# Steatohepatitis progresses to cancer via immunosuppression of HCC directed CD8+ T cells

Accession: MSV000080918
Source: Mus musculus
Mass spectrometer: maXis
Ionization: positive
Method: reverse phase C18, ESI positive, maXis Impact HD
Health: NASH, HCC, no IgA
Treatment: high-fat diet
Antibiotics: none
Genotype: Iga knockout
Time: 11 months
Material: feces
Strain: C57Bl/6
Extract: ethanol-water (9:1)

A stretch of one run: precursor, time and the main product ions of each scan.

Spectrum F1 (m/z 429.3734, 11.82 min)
strong (>30%): 429.3753
medium (5-30%): 427.3044 412.3696 393.3784 366.2088 313.2650 213.0040 193.1200 179.0673 177.1209 175.1027 163.1499 163.1165 131.0890 113.0977
weak (<5%): 391.1574 187.1555 177.1651 159.1178 145.0148 135.1129 83.0814

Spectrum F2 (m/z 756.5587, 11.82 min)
strong (>30%): 756.5574 184.0718
medium (5-30%): 753.5525

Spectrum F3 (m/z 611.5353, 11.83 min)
strong (>30%): 611.5374
medium (5-30%): 609.4745 387.3202 370.3132 369.3155 352.2988 352.2878 351.2997 116.0688 115.0845
weak (<5%): 609.3513 609.3250 593.5292 383.3256 366.2959 335.1544 334.2970 333.2919 309.2847 305.2941 133.0919 83.0826

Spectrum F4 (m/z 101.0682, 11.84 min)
strong (>30%): 101.0687
medium (5-30%): 100.5078

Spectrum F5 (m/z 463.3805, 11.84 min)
strong (>30%): 463.3796
medium (5-30%): 461.3698 445.3795 417.3792 265.2523 221.1478 177.0906 140.0793 139.0741 127.0737 125.0572
weak (<5%): 446.3760 416.2338 339.1873 221.1197 195.1000 178.0853 167.0968 165.0904 158.9595 147.1174 144.0899

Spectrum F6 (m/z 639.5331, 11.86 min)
strong (>30%): 639.5327
medium (5-30%): 637.4221 636.5129 280.2580
weak (<5%): 637.5175 637.4699 636.4609 623.4630 619.5230 618.5107 602.4188 601.4254 400.3497 360.2240 343.2303 303.1626 284.2863 280.8755 223.1279 200.0105 185.1526 143.1070

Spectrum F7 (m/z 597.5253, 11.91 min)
strong (>30%): 597.5212
medium (5-30%): 595.4993 595.4376 594.3828 583.4654 582.5651 463.3768 328.3210 319.3045 312.3307 310.3126 301.2937 282.2801 237.2301 229.1933 135.1131
weak (<5%): 280.2904 277.2216 275.1624 217.0798 211.1298 83.0800

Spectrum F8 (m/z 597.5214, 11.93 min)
strong (>30%): 597.5198
medium (5-30%): 595.4373 595.3931 578.3873 549.8277 328.3176 319.2672 310.3120 303.2299 300.2888 282.2778 239.2395
weak (<5%): 595.5187 560.4127 528.4283 434.2737 393.8063 307.1657 253.2414 217.0813 125.0051 82.9412

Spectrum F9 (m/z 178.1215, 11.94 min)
strong (>30%): 178.1189 119.0473
medium (5-30%): 171.9417 146.0608 135.9252
weak (<5%): 153.9355

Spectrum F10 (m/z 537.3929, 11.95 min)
strong (>30%): 537.3893 258.1566 173.0924
medium (5-30%): 535.5324 519.4716 505.4319 369.2883 303.2236 302.2151 283.2672 264.2723 263.2429 259.1673 243.1347 231.0209 201.0899 196.1149 195.0064 191.1044 163.1109 121.0626 97.0613

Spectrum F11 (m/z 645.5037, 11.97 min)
strong (>30%): 645.5065 643.4906 642.4832 630.6163 264.2695
medium (5-30%): 643.5623 642.5908 642.5559 631.6229 630.4709 627.4887 625.4692 612.6022 307.2646 265.2698
weak (<5%): 375.3315 337.2361 320.2331 283.2862 279.2253 252.2655 230.1912

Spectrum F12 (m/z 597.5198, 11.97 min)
strong (>30%): 597.5211
medium (5-30%): 595.4026 583.4643 559.3647 553.4170 464.3811 319.3063 310.3104 300.2855 279.2350 265.2586
weak (<5%): 577.4719 540.2187 386.2180 355.1463 340.3581 328.3247 282.2836 278.2826 176.1114 159.0770 91.0529

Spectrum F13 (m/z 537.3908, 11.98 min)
strong (>30%): 537.3911 258.1587
medium (5-30%): 359.2568 302.2207 243.1371 191.1042 173.0950
weak (<5%): 535.3188 534.5380 534.4491 534.3956 486.0761 481.3363 371.2731 365.3047 308.0856 272.9736 249.1856 245.1986 219.1004 205.1022 203.1060

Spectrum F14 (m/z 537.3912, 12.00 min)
strong (>30%): 537.3933
medium (5-30%): 302.2155 258.1606 191.1011 173.0918
weak (<5%): 534.5334 534.4744 517.4653 512.8096 489.9506 489.8156 335.1384 303.2278 298.2495 290.1921 259.1769 259.1363 199.1447 188.0920 160.0729 147.0585 85.0971

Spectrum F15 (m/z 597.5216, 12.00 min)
strong (>30%): 597.5224
medium (5-30%): 595.5190 595.4261 594.4321 377.3450 329.3304 328.3219 319.3088 310.3126 300.2921 300.2677 294.2435 289.1601 282.2737 191.1005 184.0701 87.0402
weak (<5%): 595.4925 594.4780 583.4897 485.2373 174.1348

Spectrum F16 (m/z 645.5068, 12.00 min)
strong (>30%): 645.5078 643.4899 264.2668
medium (5-30%): 643.5510 643.4031 642.6265 642.4807 631.6248 630.6175 282.2801 265.2687 252.2654
weak (<5%): 627.5028 459.2682 395.3105 342.2128 319.2188 266.2749 263.1664 209.1530 167.1413 140.1020

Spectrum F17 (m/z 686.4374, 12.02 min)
strong (>30%): 686.4446 683.5214
medium (5-30%): 684.5244 683.4357 683.1227 303.2244 184.0716
weak (<5%): 684.8297 580.3794 406.3173 360.2340 356.2324 331.2648 295.2788 273.0119 263.1650 236.2397 223.1451 216.0456 213.0423 205.1147 201.1519

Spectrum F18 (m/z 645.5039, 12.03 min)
strong (>30%): 645.5053 643.4927 642.4706 630.6201 264.2699
medium (5-30%): 643.3915 642.5522 631.6317 625.4777 612.6197 282.2838 265.2688 252.2673
weak (<5%): 643.5749 642.4150 627.5107 589.3719 515.4350 490.3743 464.1561 347.2458 280.2630

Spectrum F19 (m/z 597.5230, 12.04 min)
strong (>30%): 597.5182
medium (5-30%): 595.4362 578.5778 560.4755 328.3254 319.3112 310.3130 301.2956 300.2910 291.2149 282.2800 280.2563 191.1034 173.1407
weak (<5%): 594.4835 576.4253 293.2905 291.3028 285.1655 283.2583 229.1952 131.0051

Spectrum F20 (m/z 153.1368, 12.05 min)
strong (>30%): 153.1359
weak (<5%): 109.0709

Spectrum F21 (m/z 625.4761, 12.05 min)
strong (>30%): 625.4828 623.4611
medium (5-30%): 623.5412 622.6296 622.4601 622.4174 622.0439 607.4648 604.6088 321.3187 273.1810 264.2664
weak (<5%): 623.6062 606.6142 605.6028 587.4866 419.3951 283.2800 282.2813 258.0931 101.0681 87.0429

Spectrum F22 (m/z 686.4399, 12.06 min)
strong (>30%): 686.4405
medium (5-30%): 684.5203 683.5191 683.4559 406.8553 404.2868 331.2589 235.1706 189.9143 184.0721
weak (<5%): 684.6305 648.4515 647.4595 607.4726 332.2624 331.0091 275.2100 220.2089 166.1279 149.0571 123.1142 87.0386

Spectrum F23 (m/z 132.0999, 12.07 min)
strong (>30%): 132.1007 86.0937
medium (5-30%): 121.9612 120.0232 112.0160 111.0136 110.0144 109.0172 107.0105 106.0105 88.0009 87.0989 86.0303 83.9939 76.0699

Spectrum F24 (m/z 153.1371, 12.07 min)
strong (>30%): 153.1357
medium (5-30%): 133.9313
weak (<5%): 111.0907

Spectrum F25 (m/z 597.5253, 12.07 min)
strong (>30%): 597.5195
medium (5-30%): 595.4360 329.3279 311.3160 300.2914 290.1878 282.2763
weak (<5%): 594.5925 594.4568 581.4485 415.3378 412.3457 328.3079 324.2036 310.3085 300.2657 296.3351 293.3043 159.1142 152.0820 95.0844 81.0665

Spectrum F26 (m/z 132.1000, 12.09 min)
strong (>30%): 132.1003 86.0930
medium (5-30%): 120.0242 111.0195 109.0164 106.0132 84.0514
weak (<5%): 123.9626 121.9581 115.9591 88.9967 87.1001

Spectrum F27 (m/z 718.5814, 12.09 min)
strong (>30%): 557.5315 556.5347 539.5210 538.5192 300.2900 184.0714
medium (5-30%): 718.5799 716.5588 716.5159 716.4222 715.5337 715.4079 558.5435 556.4630 521.5012 520.5082 318.3061 301.2913 283.2849 282.2793 270.2737 264.2695

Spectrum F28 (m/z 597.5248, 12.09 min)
strong (>30%): 597.5218
medium (5-30%): 595.9449 595.4884 595.4378 595.3535 594.5255 338.2726 328.3189 319.3093 310.3109 300.2861 293.2932 282.2790 280.3026 275.1228 189.1635
weak (<5%): 594.5979 550.2800 374.2356 223.0681 195.1412 179.1054

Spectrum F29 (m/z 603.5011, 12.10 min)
strong (>30%): 603.4979 601.4805 601.4092 600.4647 585.4960 279.2362
medium (5-30%): 601.5661 600.5660 587.4944 586.4748 584.3801 487.4724 322.1936 307.2630 280.2350 278.2090 189.1621 147.1148 145.1008 97.1002 95.0834 81.0675

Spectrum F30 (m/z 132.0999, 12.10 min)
strong (>30%): 132.1007 86.0934
medium (5-30%): 121.9631 115.9639 111.0190 106.0087 87.0958
weak (<5%): 123.9561 120.9638 120.0292 112.0189 109.0167 100.0096

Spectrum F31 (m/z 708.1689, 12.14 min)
strong (>30%): 708.1639
medium (5-30%): 706.5164 706.4729 705.5206 705.4748 704.5411 538.4643 448.1113 446.1168 430.0866 374.0934 362.0173 359.0339 358.0829 335.2573 301.0535 299.0565 297.0843 225.0611 224.0609 223.0662 184.0705

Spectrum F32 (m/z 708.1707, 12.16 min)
strong (>30%): 708.1750
medium (5-30%): 706.5414 706.4958 705.4576 704.5468 663.4443 586.4823 448.1033 445.1387 373.0898 358.0738 356.0732 314.2726 301.0510 281.0570 278.1916 227.0508 167.0884 161.0221 149.0604 103.0373 101.0730

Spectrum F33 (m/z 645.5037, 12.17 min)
strong (>30%): 645.5070 643.4928
medium (5-30%): 643.5497 642.5844 642.4805 631.6281 630.6174 345.2229 282.2763 264.2670 252.2680 101.0695
weak (<5%): 642.6323 629.4976 593.3426 589.5497 487.3819 348.2511 307.2782 265.2741 225.1465 151.1356

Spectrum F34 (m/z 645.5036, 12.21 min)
strong (>30%): 645.5057 643.4911
medium (5-30%): 643.5518 642.5856 642.4727 642.1410 631.6310 630.6210 321.3257 308.2949 282.2776 264.2656 123.1136 98.1032 95.0820
weak (<5%): 625.5516 610.2041 587.5153 432.2288 390.3568 279.0934 252.2776

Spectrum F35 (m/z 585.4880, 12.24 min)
strong (>30%): 585.4887 583.4371
medium (5-30%): 583.3179 582.4742 582.4196 567.4683 564.5427 473.4488 419.3852 401.3267 319.2312 279.2317 253.2348 216.0871 208.0667 195.1389 159.1152 145.0992 123.1171 95.0834
weak (<5%): 565.4774 209.1492

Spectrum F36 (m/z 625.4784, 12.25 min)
strong (>30%): 625.4792 623.4627
medium (5-30%): 346.2434 344.2288 316.2017
weak (<5%): 623.6175 623.3868 622.6063 622.5522 622.4542 605.6059 366.3078 365.3156 331.2502 329.2381 321.3239 282.2865 264.2710 259.2016 133.0930 123.0833 115.0837

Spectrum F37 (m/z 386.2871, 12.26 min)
strong (>30%): 386.2850 106.0627
medium (5-30%): 384.2744 369.2660 367.2586 332.1605 303.1643 294.2792 203.1783 185.0439 185.0110 178.1658 153.1578 122.9749

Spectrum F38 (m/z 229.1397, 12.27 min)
strong (>30%): 229.1419
medium (5-30%): 211.1221 187.1204 186.9839 166.9884 145.9525 82.9452

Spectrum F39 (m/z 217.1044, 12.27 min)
strong (>30%): 217.1040
medium (5-30%): 138.0894 133.9340 118.0821

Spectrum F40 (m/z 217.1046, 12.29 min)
strong (>30%): 217.1049
medium (5-30%): 200.1564 153.9327 90.9728
weak (<5%): 117.9766

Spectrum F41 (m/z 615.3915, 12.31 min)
strong (>30%): 615.3862 613.5178 612.4692 571.5010 337.1659 189.0046 149.1294 119.0846
medium (5-30%): 613.4525 613.4015 433.4126 338.1658 336.1616 331.2674 282.1895 239.0576 195.1408 195.0681 187.0043 175.1102 172.9650 154.1295

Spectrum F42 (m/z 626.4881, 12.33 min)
strong (>30%): 626.4794 624.4684 623.4620 115.0861
medium (5-30%): 624.5856 624.5299 623.5291 607.5466 607.4692 383.3270 366.3028 365.3156 348.2643 346.2502 344.2292 321.3289 320.2244 319.3144 316.2023 311.2784 264.2714 262.2502

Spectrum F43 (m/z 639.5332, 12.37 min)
strong (>30%): 639.5334
medium (5-30%): 637.5208 637.4464 636.5060 603.4285 526.4517 335.2446 297.1976 280.2600 216.1679 161.1313
weak (<5%): 637.6804 636.1219 618.5082 604.4655 602.5054 537.4476 480.4580 313.2602 205.0304 179.1389 113.0922

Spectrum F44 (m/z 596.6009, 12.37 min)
strong (>30%): 596.5972
medium (5-30%): 594.5288 593.5073 579.5797 578.5804 511.2822 396.3225 328.3143 312.3249 311.3136 310.3064 300.2903 291.1581 282.2917 221.0931 195.8063 181.0817 142.9317 125.1281 123.1134
weak (<5%): 222.0747 196.2116

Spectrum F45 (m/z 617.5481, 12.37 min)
strong (>30%): 617.5441 615.3844 257.2088
medium (5-30%): 615.4749 614.5203 614.4929 614.4388 571.5076 433.3969 340.1629 339.1643 339.1133 337.1631 284.1088 279.2395 209.2167 189.0045 185.0095 149.1288 135.1102 121.0984 109.0986

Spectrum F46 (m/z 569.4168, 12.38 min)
strong (>30%): 569.4189
medium (5-30%): 567.3862 263.1623 262.1544 180.1097
weak (<5%): 567.5060 567.4559 566.4887 554.5083 501.4635 440.6596 316.2911 308.2813 300.2945 298.2869 282.2772 259.1614 234.1564 219.1274 208.1041 153.1606 139.1059

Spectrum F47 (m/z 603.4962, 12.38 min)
strong (>30%): 603.5007 601.4789 587.5008 586.4870 585.4846 419.3929 324.2036 279.2331
medium (5-30%): 601.3929 600.4711 583.4715 491.4111 489.4140 417.3681 307.2656 280.2259 235.2425 161.1333 145.1011 133.0980 131.0836 95.0836

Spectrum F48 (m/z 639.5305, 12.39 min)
strong (>30%): 639.5341
medium (5-30%): 637.4769 637.4391 637.3599 618.5193 604.4346 603.4332 527.4627 526.4767 467.4139 463.4121 424.3778 333.2040 331.2548 330.2554 324.1998 283.2609 263.2353 259.1985 200.1578 163.1534 133.0991

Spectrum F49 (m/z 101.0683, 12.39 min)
strong (>30%): 101.0682
medium (5-30%): 98.0044 88.9991

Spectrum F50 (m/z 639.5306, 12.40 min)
strong (>30%): 639.5316
medium (5-30%): 603.4402 330.2524
weak (<5%): 637.5264 637.4928 637.4304 636.6339 636.5208 619.5555 604.4434 600.5043 545.4985 526.5070 445.4077 377.8053 358.2299 337.2498 283.2723 275.2317 246.1424 187.1173 185.0129

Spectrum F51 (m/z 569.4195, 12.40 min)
strong (>30%): 569.4192
medium (5-30%): 567.4363 567.4073 290.1880 282.2760 262.1514 191.1020
weak (<5%): 567.4955 567.2658 566.5970 566.5150 566.4333 509.8276 454.1973 381.0263 300.2903 246.2278 234.1549 219.1744 180.1114 180.0878 152.0804

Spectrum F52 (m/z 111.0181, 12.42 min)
strong (>30%): 109.0185 106.0092 97.0072 88.0022 78.9954
medium (5-30%): 111.0161 100.0091 98.0057 88.9978

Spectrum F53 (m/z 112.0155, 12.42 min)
strong (>30%): 107.0107 106.0114 98.0038 97.0065 88.0028
medium (5-30%): 109.9208 100.0131 79.9929

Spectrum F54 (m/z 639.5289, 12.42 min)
strong (>30%): 639.5319
medium (5-30%): 637.5156 636.5363 603.4401 527.4749 526.4681 330.2512 288.1586 263.2378 137.1293
weak (<5%): 636.4550 620.5195 601.5168 556.3761 545.4954 543.3055 499.3238 465.4182 446.3584 144.0714 119.0829 82.0676

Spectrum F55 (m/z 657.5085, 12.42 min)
strong (>30%): 657.5065 655.4894
medium (5-30%): 654.5099 654.4812 445.3701
weak (<5%): 655.3631 655.2054 643.5400 625.3858 616.4182 616.3779 527.4882 487.9982 446.3726 411.3384 377.2003 338.1664 337.1679 320.2642 275.1216 187.1075 115.0766

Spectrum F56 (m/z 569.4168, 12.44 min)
strong (>30%): 569.4164
medium (5-30%): 567.4335 566.5779 262.1547 207.2536 146.0707
weak (<5%): 567.4920 567.4044 566.4567 554.4643 548.5816 512.3905 507.5950 348.2575 318.2999 205.8265 191.0052 180.1048 149.1014 143.0947 110.0364 109.0272

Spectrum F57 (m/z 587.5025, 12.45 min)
strong (>30%): 587.5029 585.4837 584.4710
medium (5-30%): 585.2958 569.4963 568.4794 541.4566 523.4486 457.3756 403.3729 291.2294 247.1803 235.1283 133.1001 123.1207 123.0807
weak (<5%): 582.3125 551.4943 505.4411 475.4415 443.3721 151.1113

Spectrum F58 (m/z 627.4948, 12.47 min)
strong (>30%): 627.4953 625.5538 625.4777
medium (5-30%): 624.4712 365.3155 115.0839
weak (<5%): 609.4861 607.4648 383.3233 346.2495

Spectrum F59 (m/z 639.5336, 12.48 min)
strong (>30%): 639.5311
medium (5-30%): 637.5120 637.4425 636.5247 636.4589 603.4305 526.4689
weak (<5%): 625.4834 618.4987 600.5035 545.4738 333.2035 331.2486 268.2973 266.1893 261.2266 253.2046 149.1298 137.1371 119.0822 111.0813 101.0667

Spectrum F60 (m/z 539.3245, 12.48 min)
strong (>30%): 539.3248 523.4938 522.4845 497.2760 264.2670 173.0938
medium (5-30%): 537.3327 525.4675 499.2662 498.2785 441.2235 395.7997 311.2878 304.2375 300.3122 299.3026 266.2840 265.1483 264.2107 256.2518 231.2124 123.0787

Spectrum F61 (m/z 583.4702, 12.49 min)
strong (>30%): 583.4688
medium (5-30%): 581.4573
weak (<5%): 581.5323 581.3541 580.4386 569.4913 564.5317 541.3693 540.4630 539.3238 521.4303 497.2802 403.3679 303.2329 280.2677 279.2262 275.1604 264.2702 261.2218 235.1293 171.1144 95.0849

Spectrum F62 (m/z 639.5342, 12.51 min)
strong (>30%): 639.5329
medium (5-30%): 637.5225 637.4288 636.5298 622.4586 605.4499 603.4377 544.4752 526.4625 306.2502 140.0806
weak (<5%): 637.9986 618.3144 594.5068 542.2310 525.4627 521.5289 495.9852 327.3047 296.2326 270.1470 197.1319

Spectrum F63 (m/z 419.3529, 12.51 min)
strong (>30%): 419.3520 153.0536
medium (5-30%): 373.2078
weak (<5%): 405.2340 366.2229 165.1635 154.0535 133.0825 104.0447
